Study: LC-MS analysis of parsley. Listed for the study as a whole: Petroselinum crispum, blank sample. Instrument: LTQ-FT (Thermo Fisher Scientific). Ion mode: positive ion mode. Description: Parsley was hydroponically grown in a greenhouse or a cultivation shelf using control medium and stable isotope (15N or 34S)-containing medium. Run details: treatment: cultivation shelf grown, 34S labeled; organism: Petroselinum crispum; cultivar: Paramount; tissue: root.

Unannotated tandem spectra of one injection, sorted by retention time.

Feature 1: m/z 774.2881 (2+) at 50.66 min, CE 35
m/z 311.138,2  312.926,2  323.285,5  325.306,2  341.121,2  438.308,2  623.043,4  652.956,22  653.957,6  746.365,4  755.360,4  756.380,3  875.298,100  876.348,35  877.367,26.

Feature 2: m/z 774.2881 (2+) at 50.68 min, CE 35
m/z 311.229,4  313.129,3  323.265,4  325.281,4  439.327,4  623.111,10  652.995,30  654.061,2  748.306,7  859.354,3  875.367,9  876.783,39  877.387,100.

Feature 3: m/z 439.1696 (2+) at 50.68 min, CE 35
m/z 145.015,4  274.136,3  365.869,16  374.850,4  407.752,3  430.391,100  586.187,8  587.299,3.

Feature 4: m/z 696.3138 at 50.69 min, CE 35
m/z 239.228,10  316.229,24  367.339,14  379.345,19  385.259,16  387.384,9  423.439,16  481.409,10  496.360,30  498.310,23  499.421,9  514.308,10  516.338,100  523.477,10  550.366,11  567.418,11  634.346,15  652.375,31  661.441,10  677.452,14  678.407,85  679.458,25.

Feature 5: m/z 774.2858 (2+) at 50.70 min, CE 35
m/z 311.108,4  313.066,3  323.226,4  325.317,2  429.547,2  438.304,2  623.099,5  652.462,2  653.083,20  653.991,4  746.312,4  755.575,5  875.256,100  876.303,32  877.382,42.

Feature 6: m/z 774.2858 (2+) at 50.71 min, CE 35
m/z 311.243,3  323.230,4  325.255,3  439.248,2  623.197,6  653.004,23  748.224,5  859.421,3  875.348,7  877.193,100.

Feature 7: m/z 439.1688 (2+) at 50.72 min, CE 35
m/z 145.047,4  274.087,3  365.867,15  374.822,3  392.935,2  407.655,3  430.378,100  457.205,3  586.186,11  587.275,3.

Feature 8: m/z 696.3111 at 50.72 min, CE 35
m/z 239.231,11  316.262,23  325.297,9  367.250,13  379.351,15  385.345,18  387.313,9  421.375,10  423.228,22  481.383,11  496.345,28  498.313,22  514.441,9  516.306,100  550.341,12  567.319,20  634.459,13  652.302,45  661.422,14  677.493,10  678.389,92  679.377,22.

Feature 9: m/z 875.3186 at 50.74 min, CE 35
m/z 419.317,6  437.291,6  455.256,21  503.388,6  548.352,4  550.443,5  565.376,4  566.328,7  581.363,8  584.235,7  599.260,29  617.252,24  671.415,3  710.339,13  728.286,68  745.756,32  746.404,100  800.237,6  813.600,5  839.528,6  856.326,4  857.446,61.

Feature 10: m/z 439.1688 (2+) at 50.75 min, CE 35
m/z 144.961,4  274.120,4  365.881,16  374.791,4  407.699,3  430.353,100  457.223,3  586.160,12  587.290,4.

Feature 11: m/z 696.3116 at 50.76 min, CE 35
m/z 239.003,11  316.326,23  325.295,10  367.339,15  379.253,15  385.364,15  387.343,9  423.408,19  481.434,10  496.272,29  498.296,25  499.393,10  514.358,10  516.337,100  550.385,12  567.301,20  569.455,10  634.352,16  652.409,44  661.477,10  678.267,94  679.380,25.

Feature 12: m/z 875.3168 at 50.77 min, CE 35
m/z 367.299,2  419.357,3  421.290,4  455.347,25  477.314,2  503.214,4  550.341,2  565.207,3  566.232,5  567.875,2  581.445,10  584.258,5  599.369,26  602.388,3  617.253,25  710.336,7  727.754,9  728.435,48  745.227,9  746.362,100  856.614,3  857.399,52.
